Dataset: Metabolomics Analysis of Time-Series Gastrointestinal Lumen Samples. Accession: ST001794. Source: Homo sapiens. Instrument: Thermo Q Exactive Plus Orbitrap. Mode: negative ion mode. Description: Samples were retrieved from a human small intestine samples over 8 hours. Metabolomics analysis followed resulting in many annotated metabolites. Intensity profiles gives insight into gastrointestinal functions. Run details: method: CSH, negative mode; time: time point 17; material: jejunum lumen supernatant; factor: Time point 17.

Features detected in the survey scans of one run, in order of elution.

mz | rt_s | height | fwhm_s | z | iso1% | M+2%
215.0811 | 235 | 1.1e5 | 7 | - | - | -
175.9518 | 235 | 1.1e5 | 2 | - | - | -
157.0854 | 236 | 1.3e5 | 3 | - | - | -
433.2973 | 236 | 1.7e5 | 3 | - | - | -
764.5487 | 236 | 1.1e5 | 2 | - | - | -
279.2318 | 236 | 1.6e5 | 11 | - | - | -
387.0249 | 236 | 9.2e4 | 6 | - | - | -
450.3127 | 237 | 9.4e4 | 2 | - | - | -
363.3257 | 237 | 1.4e5 | 2 | - | - | -
121.0279 | 237 | 1.1e5 | 3 | - | - | -
396.9293 | 238 | 1.8e5 | 5 | - | - | -
426.9319 | 238 | 1.0e5 | 2 | - | - | -
212.0482 | 238 | 2.0e5 | 11 | - | - | -
913.5811 | 239 | 4.1e5 | 2 | 1 | 58 | -
334.1056 | 239 | 1.0e5 | 6 | - | - | -
474.8525 | 239 | 9.1e4 | 4 | - | - | -
951.5735 | 239 | 7.1e5 | 3 | 1 | 56 | 49
325.3102 | 239 | 2.2e5 | 3 | - | - | -
137.0259 | 239 | 1.8e5 | 8 | - | - | -
771.5166 | 239 | 1.2e5 | 2 | - | - | -
440.9475 | 239 | 9.0e4 | 11 | - | - | -
119.0235 | 239 | 8.9e4 | 4 | - | - | -
211.2267 | 240 | 1.8e5 | 5 | - | - | -
344.9291 | 240 | 1.3e5 | 4 | - | - | -
230.0478 | 240 | 8.7e4 | 8 | - | - | -
720.5229 | 241 | 2.6e5 | 3 | 1 | 65 | -
214.0648 | 241 | 1.5e5 | 5 | - | - | -
213.1351 | 241 | 1.5e5 | 8 | - | - | -
459.3678 | 241 | 1.4e5 | 3 | - | - | -
116.9708 | 242 | 1.9e5 | 12 | - | - | -
366.9922 | 242 | 1.1e5 | 2 | - | - | -
364.8880 | 242 | 1.0e5 | 3 | - | - | -
118.9680 | 242 | 9.5e4 | 7 | - | - | -
442.3964 | 242 | 1.4e5 | 2 | - | - | -
714.5668 | 243 | 2.5e5 | 2 | - | - | -
485.3839 | 243 | 1.3e5 | 2 | - | - | -
461.3391 | 243 | 9.6e4 | 2 | - | - | -
635.4508 | 243 | 2.8e5 | 3 | 1 | 56 | -
611.4067 | 243 | 5.9e5 | 3 | 1 | 48 | 35
135.0343 | 244 | 2.2e5 | 21 | - | - | -
386.3415 | 244 | 1.4e5 | 2 | - | - | -
215.0810 | 244 | 1.4e5 | 3 | - | - | -
143.1061 | 244 | 2.3e5 | 15 | - | - | -
418.9115 | 244 | 1.4e5 | 13 | - | - | -
346.8775 | 244 | 8.7e4 | 4 | - | - | -
358.9936 | 245 | 1.1e5 | 4 | - | - | -
141.0516 | 245 | 8.1e4 | 4 | - | - | -
407.3127 | 245 | 2.4e5 | 3 | - | - | -
212.0992 | 245 | 1.8e5 | 4 | - | - | -
212.0435 | 245 | 1.3e5 | 3 | - | - | -
370.8674 | 246 | 1.2e5 | 2 | - | - | -
423.2929 | 246 | 1.0e5 | 2 | - | - | -
478.9325 | 246 | 1.0e5 | 5 | - | - | -
201.0241 | 246 | 7.6e4 | 2 | - | - | -
297.9965 | 246 | 1.7e5 | 12 | - | - | -
421.2974 | 246 | 1.4e5 | 2 | - | - | -
383.2685 | 246 | 9.7e4 | 2 | - | - | -
332.2695 | 247 | 8.9e4 | 4 | - | - | -
396.9293 | 247 | 1.8e5 | 17 | - | - | -
833.5156 | 247 | 1.2e5 | 3 | - | - | -
298.1290 | 248 | 1.4e5 | 3 | - | - | -
199.1692 | 248 | 1.3e5 | 11 | - | - | -
137.0259 | 250 | 1.7e5 | 5 | - | - | -
214.0647 | 250 | 1.6e5 | 3 | - | - | -
142.9773 | 250 | 1.1e5 | 3 | - | - | -
859.5332 | 250 | 1.2e5 | 3 | - | - | -
312.8970 | 250 | 1.0e5 | 3 | - | - | -
215.0811 | 250 | 9.4e4 | 7 | - | - | -
213.0223 | 251 | 1.2e5 | 4 | - | - | -
696.5564 | 251 | 1.8e5 | 3 | 1 | 29 | -
381.0081 | 251 | 1.0e5 | 13 | - | - | -
239.0585 | 251 | 9.8e4 | 2 | - | - | -
733.5480 | 252 | 2.1e5 | 2 | 1 | 52 | -
135.0343 | 252 | 2.2e5 | 12 | - | - | -
214.0645 | 252 | 1.3e5 | 2 | - | - | -
137.0259 | 252 | 1.3e5 | 3 | - | - | -
119.0235 | 252 | 8.3e4 | 3 | - | - | -
211.0660 | 253 | 8.8e4 | 8 | - | - | -
366.9924 | 253 | 1.1e5 | 10 | - | - | -
446.2227 | 253 | 9.9e4 | 5 | - | - | -
334.1056 | 253 | 9.1e4 | 14 | - | - | -
214.0646 | 254 | 1.3e5 | 3 | - | - | -
828.5606 | 254 | 6.5e5 | 4 | 1 | 44 | 14
291.0066 | 254 | 1.7e5 | 18 | - | - | -
212.0452 | 254 | 1.2e5 | 3 | - | - | -
276.9418 | 254 | 1.0e5 | 8 | - | - | -
375.3253 | 255 | 2.4e5 | 3 | - | - | -
212.0991 | 255 | 1.6e5 | 3 | - | - | -
290.9037 | 255 | 9.4e4 | 2 | - | - | -
287.9105 | 256 | 1.1e5 | 5 | - | - | -
242.9845 | 256 | 1.0e5 | 7 | - | - | -
198.0581 | 257 | 2.1e5 | 37 | - | - | -
409.2434 | 257 | 1.2e5 | 3 | - | - | -
211.2253 | 257 | 2.6e5 | 2 | - | - | -
330.9989 | 257 | 1.0e5 | 11 | - | - | -
393.2939 | 258 | 1.6e5 | 5 | - | - | -
171.1376 | 258 | 1.6e5 | 5 | - | - | -
440.2844 | 258 | 1.3e5 | 7 | - | - | -
156.9958 | 258 | 1.2e5 | 2 | - | - | -
449.3382 | 258 | 4.9e5 | 3 | 1 | 24 | 26
